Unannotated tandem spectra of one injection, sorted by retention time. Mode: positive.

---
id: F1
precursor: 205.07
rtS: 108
msms:
  60.082: 17
  85.030: 100
  86.034: 5
  89.977: 6
  185.965: 3

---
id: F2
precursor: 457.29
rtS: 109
msms:
  56.966: 62
  73.048: 6
  75.028: 100
  80.932: 6
  84.961: 32
  107.114: 5
  113.875: 6
  122.926: 25
  131.944: 6
  149.046: 7
  158.930: 22
  186.926: 6
  214.921: 13
  217.056: 5
  274.064: 5
  295.197: 13
  320.873: 9
  455.542: 6

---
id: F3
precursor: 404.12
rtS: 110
msms:
  52.018: 2
  56.966: 4
  72.879: 3
  73.049: 3
  75.028: 4
  75.872: 2
  84.962: 6
  89.976: 5
  90.978: 3
  94.949: 3
  146.844: 3
  149.047: 100
  150.047: 30
  151.026: 44
  151.044: 18
  152.026: 14
  153.023: 6
  167.058: 14
  169.037: 5
  214.920: 6
  330.403: 4
  343.273: 5
  344.103: 3
  360.241: 33
  361.243: 37
  362.239: 13
  372.102: 5

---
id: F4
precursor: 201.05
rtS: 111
msms:
  80.051: 13
  93.059: 5
  108.046: 100
  113.877: 5
  156.083: 4

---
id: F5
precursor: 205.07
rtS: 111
msms:
  60.082: 13
  85.030: 100
  86.033: 4
  89.977: 2
  103.926: 2
  113.876: 2
  144.103: 2

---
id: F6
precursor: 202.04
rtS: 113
msms:
  72.882: 5
  76.980: 3
  80.051: 25
  85.015: 5
  89.974: 5
  93.059: 4
  108.046: 100
  109.049: 7
  184.077: 5

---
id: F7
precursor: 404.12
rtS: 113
msms:
  56.966: 5
  59.903: 2
  75.028: 10
  84.961: 13
  113.876: 3
  149.047: 100
  150.047: 30
  151.026: 49
  151.044: 14
  152.026: 17
  153.023: 4
  158.930: 5
  167.058: 10
  169.037: 4
  186.926: 2
  214.921: 8
  325.260: 3
  329.085: 3
  344.107: 3
  360.242: 33
  361.243: 37
  362.241: 5
  372.102: 13

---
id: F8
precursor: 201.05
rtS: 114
msms:
  56.966: 2
  57.029: 2
  67.066: 2
  80.051: 22
  93.059: 3
  108.046: 100
  156.083: 5
  184.078: 4

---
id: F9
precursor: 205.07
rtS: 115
msms:
  56.966: 6
  60.082: 14
  84.961: 2
  85.030: 100
  86.033: 8
  87.013: 2
  144.103: 1
  145.051: 2
  149.025: 1

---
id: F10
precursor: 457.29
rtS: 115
msms:
  56.966: 91
  62.941: 5
  70.067: 7
  75.028: 100
  77.971: 4
  84.961: 41
  93.038: 11
  117.075: 7
  130.935: 6
  145.054: 5
  149.046: 5
  158.930: 53
  159.112: 6
  186.924: 12
  209.015: 6
  214.920: 38
  216.877: 6
  223.068: 6
  225.045: 8
  295.197: 24
  328.270: 7
  351.059: 5
  370.130: 6
  425.155: 21
  443.164: 8
  455.496: 10

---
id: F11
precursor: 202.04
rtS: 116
msms:
  55.894: 2
  56.966: 7
  59.038: 2
  80.051: 18
  84.961: 4
  85.015: 10
  89.978: 3
  93.059: 5
  108.046: 100
  109.049: 6
  113.876: 3
  123.010: 2
  156.083: 3
  175.084: 11
  184.078: 6

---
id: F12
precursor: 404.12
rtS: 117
msms:
  56.966: 5
  72.880: 3
  73.049: 3
  75.028: 5
  84.961: 14
  149.047: 100
  150.047: 24
  151.026: 61
  151.044: 14
  152.026: 14
  153.023: 5
  158.930: 5
  167.058: 17
  169.037: 4
  186.926: 4
  214.920: 7
  348.117: 4
  360.240: 27
  361.244: 20
  362.242: 7
  372.101: 16

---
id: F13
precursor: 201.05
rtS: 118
msms:
  56.966: 4
  61.894: 2
  64.910: 2
  72.879: 2
  80.051: 16
  81.046: 2
  84.961: 4
  89.974: 2
  93.059: 5
  108.046: 100
  109.049: 3
  184.078: 5

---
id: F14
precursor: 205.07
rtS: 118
msms:
  56.966: 4
  60.082: 13
  72.882: 3
  84.962: 4
  85.030: 100
  86.034: 10
  87.013: 2
  89.977: 3
  113.877: 3
  145.052: 3
  149.012: 2
  149.025: 4
  190.239: 3

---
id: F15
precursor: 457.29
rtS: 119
msms:
  56.966: 68
  59.935: 3
  70.067: 5
  72.876: 3
  73.049: 5
  74.977: 4
  75.028: 100
  84.961: 41
  84.998: 7
  93.038: 6
  94.102: 3
  113.871: 4
  117.075: 4
  129.024: 5
  130.935: 7
  147.035: 5
  158.930: 42
  173.051: 5
  184.184: 4
  186.926: 14
  192.800: 4
  214.920: 22
  216.810: 4
  225.046: 5
  295.198: 20
  303.085: 4
  313.209: 7
  323.230: 6
  369.147: 4
  425.157: 17
  446.517: 5

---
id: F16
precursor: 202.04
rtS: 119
msms:
  56.966: 10
  80.051: 27
  81.071: 3
  84.961: 13
  85.015: 22
  86.098: 3
  93.059: 12
  103.026: 2
  108.046: 100
  109.050: 12
  129.042: 4
  131.057: 2
  133.954: 2
  156.083: 5
  172.006: 3
  175.083: 9
  184.078: 4

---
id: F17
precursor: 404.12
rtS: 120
msms:
  56.966: 20
  57.071: 3
  73.048: 3
  75.028: 17
  84.961: 31
  86.994: 4
  149.047: 100
  150.047: 31
  151.026: 51
  151.043: 14
  152.025: 15
  153.023: 13
  156.046: 4
  158.930: 20
  167.058: 14
  169.037: 12
  171.141: 3
  172.042: 3
  176.941: 3
  183.058: 3
  186.925: 5
  214.920: 30
  232.931: 9
  323.229: 4
  325.263: 15
  329.081: 22
  343.271: 11
  344.107: 10
  344.275: 3
  357.161: 3
  360.240: 38
  361.243: 36
  361.283: 4
  362.243: 13
  372.101: 41
  373.140: 4

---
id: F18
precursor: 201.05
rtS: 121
msms:
  56.966: 5
  80.051: 27
  84.961: 5
  89.978: 3
  93.059: 3
  94.067: 2
  108.046: 100
  113.877: 3
  156.083: 5

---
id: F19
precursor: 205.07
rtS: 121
msms:
  55.027: 2
  56.966: 14
  60.082: 15
  84.961: 10
  85.030: 100
  86.016: 3
  86.033: 9
  87.013: 3
  113.877: 3
  149.026: 12

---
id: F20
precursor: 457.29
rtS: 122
msms:
  56.966: 93
  70.067: 5
  72.082: 6
  75.028: 100
  81.071: 6
  84.083: 5
  84.961: 59
  93.038: 9
  98.977: 6
  113.866: 6
  130.935: 13
  147.035: 9
  158.929: 62
  186.925: 13
  214.920: 40
  225.046: 9
  247.925: 6
  295.196: 11
  327.992: 7
  425.155: 12

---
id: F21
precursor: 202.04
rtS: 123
msms:
  56.966: 12
  59.978: 2
  68.088: 2
  72.878: 3
  75.028: 2
  80.051: 15
  84.961: 42
  85.015: 29
  86.098: 4
  89.974: 3
  93.059: 4
  98.977: 3
  103.026: 4
  108.046: 100
  109.050: 6
  129.041: 5
  131.058: 4
  175.084: 17

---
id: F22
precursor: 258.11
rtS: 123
msms:
  56.966: 11
  60.082: 3
  69.035: 2
  70.067: 3
  75.028: 1
  76.041: 3
  84.082: 1
  84.962: 100
  85.030: 3
  86.098: 5
  86.994: 1
  98.977: 5
  102.972: 3
  104.109: 31
  119.051: 1
  125.002: 7
  129.024: 1
  131.040: 3
  156.083: 2
  168.083: 1
  173.051: 1
  184.076: 1
  188.959: 1
  189.082: 3
  194.897: 2
  196.894: 1
  198.942: 12
  208.115: 1
  216.953: 11
  217.077: 9
  234.964: 1

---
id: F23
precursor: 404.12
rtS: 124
msms:
  56.966: 21
  70.067: 4
  72.082: 3
  72.879: 3
  74.062: 3
  75.028: 5
  84.082: 5
  84.962: 34
  89.977: 3
  98.977: 15
  104.109: 4
  110.977: 5
  113.874: 4
  149.047: 100
  150.047: 31
  151.026: 57
  151.044: 16
  152.026: 6
  153.023: 4
  156.046: 4
  158.930: 17
  158.999: 3
  160.041: 3
  167.058: 17
  169.037: 6
  172.042: 3
  186.925: 6
  200.939: 3
  214.920: 32
  232.931: 5
  329.083: 13
  344.107: 11
  360.242: 27
  361.244: 30
  362.241: 14
  372.102: 30

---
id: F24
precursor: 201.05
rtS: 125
msms:
  56.966: 12
  69.035: 5
  72.880: 4
  75.028: 5
  80.051: 19
  84.961: 19
  85.030: 6
  86.041: 3
  89.975: 3
  93.059: 3
  98.977: 25
  108.046: 100
  113.865: 3
  113.874: 4
  156.083: 4

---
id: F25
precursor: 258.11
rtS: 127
msms:
  56.966: 3
  60.082: 12
  69.947: 1
  84.961: 9
  85.030: 2
  86.098: 17
  89.975: 2
  98.977: 3
  98.986: 2
  104.109: 100
  105.112: 3
  109.947: 2
  113.876: 2
  119.050: 2
  125.002: 19
  140.070: 6
  156.082: 2
  184.076: 9
  258.112: 15

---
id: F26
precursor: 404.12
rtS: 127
msms:
  56.966: 11
  70.067: 1
  98.977: 100
  99.981: 3
  104.109: 2
  110.977: 1
  112.993: 4
  116.988: 7
  124.993: 10
  131.003: 10
  143.003: 6
  149.014: 2
  149.047: 11
  150.046: 3
  151.026: 6
  151.044: 2
  152.026: 2
  155.004: 2
  158.999: 11
  161.014: 16
  167.057: 1
  169.037: 1
  173.015: 1
  179.025: 7
  185.014: 1
  191.025: 1
  221.036: 27
  222.039: 2
  239.046: 7
  360.241: 2
  361.244: 2
  372.102: 2
  404.119: 5

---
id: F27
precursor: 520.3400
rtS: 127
msms:
  56.966: 14
  60.046: 8
  69.035: 11
  72.000: 6
  73.048: 16
  75.028: 14
  84.046: 15
  85.030: 15
  85.975: 7
  89.976: 10
  97.030: 15
  98.977: 100
  104.109: 33
  110.977: 11
  113.878: 10
  124.993: 11
  128.854: 7
  140.004: 9
  149.047: 15
  156.006: 9
  158.998: 15
  161.014: 34
  170.998: 10
  204.021: 9
  209.199: 7
  221.036: 45
  238.759: 9
  311.235: 9
  337.082: 12
  342.691: 9
  368.090: 58
  455.513: 11
  501.815: 10
  515.506: 10

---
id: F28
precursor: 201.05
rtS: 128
msms:
  56.966: 22
  57.035: 11
  61.030: 8
  69.035: 32
  73.030: 11
  80.051: 12
  81.035: 5
  83.051: 9
  84.961: 6
  85.030: 20
  87.046: 2
  88.077: 4
  93.059: 5
  97.030: 9
  98.977: 100
  99.046: 5
  104.109: 3
  108.046: 71
  110.977: 20
  111.022: 4
  111.046: 4
  112.993: 9
  116.987: 4
  120.027: 2
  124.993: 12
  128.988: 4
  131.003: 6
  143.004: 3
  156.038: 2
  156.083: 4
  158.998: 16
  161.014: 8
  170.998: 4
  184.078: 4
  185.015: 4
  193.057: 4

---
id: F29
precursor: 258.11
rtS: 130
msms:
  54.057: 2
  60.082: 10
  65.008: 2
  65.068: 2
  72.886: 2
  74.099: 2
  86.098: 18
  89.978: 2
  104.109: 100
  113.881: 2
  125.002: 15
  140.070: 6
  184.076: 5
  258.114: 11

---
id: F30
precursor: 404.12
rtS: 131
msms:
  56.966: 9
  86.098: 1
  98.977: 100
  99.980: 3
  100.993: 1
  104.109: 2
  112.993: 2
  116.988: 5
  124.993: 9
  131.003: 9
  143.003: 3
  149.014: 1
  149.047: 6
  150.047: 1
  151.026: 3
  155.004: 4
  158.999: 11
  161.014: 16
  179.024: 6
  221.035: 32
  222.039: 1
  239.047: 10
  360.242: 1
  361.244: 1
  372.100: 1
  404.123: 4

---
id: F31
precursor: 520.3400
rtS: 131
msms:
  56.966: 13
  60.046: 7
  69.035: 14
  73.048: 15
  75.028: 5
  84.046: 16
  85.030: 21
  97.030: 5
  98.977: 100
  104.109: 20
  106.052: 5
  116.988: 6
  121.994: 5
  124.993: 13
  131.004: 8
  140.004: 17
  142.020: 5
  143.021: 5
  148.063: 14
  149.047: 7
  155.004: 5
  158.999: 20
  161.015: 20
  167.999: 6
  170.999: 6
  186.010: 21
  204.021: 8
  221.035: 40
  239.047: 7
  265.080: 5
  281.055: 13
  323.068: 6
  337.084: 7
  338.081: 6
  350.080: 8
  368.089: 80

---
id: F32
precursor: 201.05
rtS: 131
msms:
  56.966: 24
  57.035: 8
  61.030: 6
  64.914: 3
  69.035: 26
  71.944: 3
  73.030: 5
  80.051: 4
  83.051: 5
  85.030: 6
  87.065: 3
  89.975: 3
  97.030: 3
  98.977: 100
  99.046: 4
  108.046: 7
  110.977: 15
  112.993: 7
  123.081: 3
  124.993: 7
  128.161: 3
  131.003: 3

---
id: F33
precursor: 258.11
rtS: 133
msms:
  52.054: 2
  60.082: 11
  63.937: 2
  71.075: 2
  72.882: 3
  72.944: 2
  86.098: 18
  89.977: 2
  104.109: 100
  125.002: 17
  140.070: 2
  184.076: 4
  199.990: 2
  258.112: 20

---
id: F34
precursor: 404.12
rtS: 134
msms:
  56.966: 11
  69.035: 2
  72.082: 3
  85.030: 2
  86.098: 2
  98.977: 100
  99.980: 2
  104.109: 8
  112.993: 2
  116.988: 8
  124.993: 10
  131.003: 8
  143.004: 5
  149.014: 2
  149.047: 9
  150.046: 3
  151.026: 4
  151.044: 2
  155.004: 3
  158.998: 13
  161.014: 20
  179.025: 8
  185.015: 2
  191.025: 3
  221.036: 35
  222.020: 3
  222.040: 2
  239.046: 9
  281.058: 2
  360.244: 3
  361.242: 4
  362.242: 2
  372.102: 3
  404.123: 5

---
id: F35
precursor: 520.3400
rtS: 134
msms:
  56.966: 13
  60.046: 13
  69.035: 15
  70.067: 7
  72.880: 5
  73.048: 25
  75.028: 6
  81.036: 7
  84.046: 28
  84.082: 8
  85.030: 35
  86.098: 6
  97.030: 9
  98.977: 100
  101.010: 9
  104.109: 45
  106.052: 10
  113.871: 7
  124.993: 6
  130.052: 11
  140.004: 7
  148.062: 22
  149.047: 10
  158.999: 12
  161.015: 24
  186.010: 10
  191.026: 6
  216.784: 6
  221.037: 31
  223.069: 7
  239.047: 12
  281.053: 11
  337.084: 9
  368.087: 45
  455.521: 8
  459.971: 7

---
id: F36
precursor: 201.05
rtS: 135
msms:
  56.966: 21
  57.035: 14
  61.030: 11
  69.035: 58
  71.051: 2
  73.030: 10
  80.051: 2
  81.035: 6
  83.051: 14
  85.030: 18
  87.046: 3
  97.030: 3
  98.977: 100
  99.046: 8
  102.017: 2
  104.109: 17
  108.046: 16
  110.977: 17
  111.046: 6
  112.993: 11
  116.988: 2
  120.027: 2
  124.993: 11
  128.988: 5
  129.057: 5
  131.004: 3
  143.004: 5
  147.067: 5
  155.003: 2
  158.998: 12
  161.014: 9
  165.078: 2
  170.998: 2
  173.014: 2
  184.066: 11
  185.015: 2

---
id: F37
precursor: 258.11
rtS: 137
msms:
  60.082: 15
  69.984: 2
  86.098: 17
  98.986: 3
  104.109: 100
  125.002: 16
  138.901: 2
  184.076: 3
  208.114: 2
  258.112: 24

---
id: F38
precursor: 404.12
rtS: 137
msms:
  56.966: 11
  69.035: 4
  70.067: 4
  72.083: 4
  86.098: 4
  98.977: 100
  99.981: 3
  104.109: 13
  112.993: 3
  116.988: 9
  124.993: 10
  131.003: 9
  143.003: 5
  149.014: 3
  149.047: 19
  150.047: 5
  151.026: 9
  151.043: 3
  155.004: 3
  157.034: 5
  158.999: 10
  161.014: 17
  169.037: 3
  179.025: 6
  179.051: 3
  189.093: 4
  207.104: 11
  221.036: 31
  222.022: 3
  225.114: 5
  239.047: 7
  257.088: 9
  360.242: 6
  361.245: 4
  372.102: 3
  404.125: 5

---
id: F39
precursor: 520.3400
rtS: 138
msms:
  56.966: 13
  60.046: 10
  69.035: 27
  70.067: 50
  72.083: 10
  72.882: 9
  73.030: 16
  73.048: 30
  75.028: 8
  84.046: 45
  84.083: 34
  85.030: 30
  86.098: 35
  89.061: 38
  97.030: 13
  98.977: 100
  104.109: 78
  110.073: 10
  116.871: 7
  118.088: 43
  130.052: 7
  131.004: 8
  133.029: 8
  133.088: 15
  148.062: 8
  149.047: 16
  153.056: 8
  185.085: 9
  212.824: 7
  221.036: 13
  281.055: 11
  287.762: 7
  299.179: 7
  345.921: 10
  368.090: 11
  455.527: 9

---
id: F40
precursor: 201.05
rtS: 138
msms:
  55.056: 3
  56.966: 21
  57.035: 20
  61.030: 15
  69.035: 82
  71.051: 4
  73.030: 8
  81.035: 4
  83.051: 22
  85.030: 19
  87.046: 9
  88.077: 3
  97.030: 2
  98.977: 100
  99.046: 15
  104.109: 21
  108.046: 14
  110.977: 22
  111.046: 12
  112.993: 16
  120.028: 3
  124.993: 12
  128.988: 2
  129.057: 9
  131.004: 3
  143.004: 3
  147.067: 12
  158.999: 13
  161.014: 13
  165.078: 4
  171.044: 3
  175.035: 9
  175.114: 2
  184.066: 18
  187.065: 2
  193.058: 3

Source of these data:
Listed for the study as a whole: Bacteria, Fungi
Instrument: Q Exactive Plus
Preparation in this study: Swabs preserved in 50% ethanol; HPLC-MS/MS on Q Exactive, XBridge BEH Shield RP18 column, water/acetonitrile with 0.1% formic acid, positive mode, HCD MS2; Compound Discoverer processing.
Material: building material coupon swab
Setting: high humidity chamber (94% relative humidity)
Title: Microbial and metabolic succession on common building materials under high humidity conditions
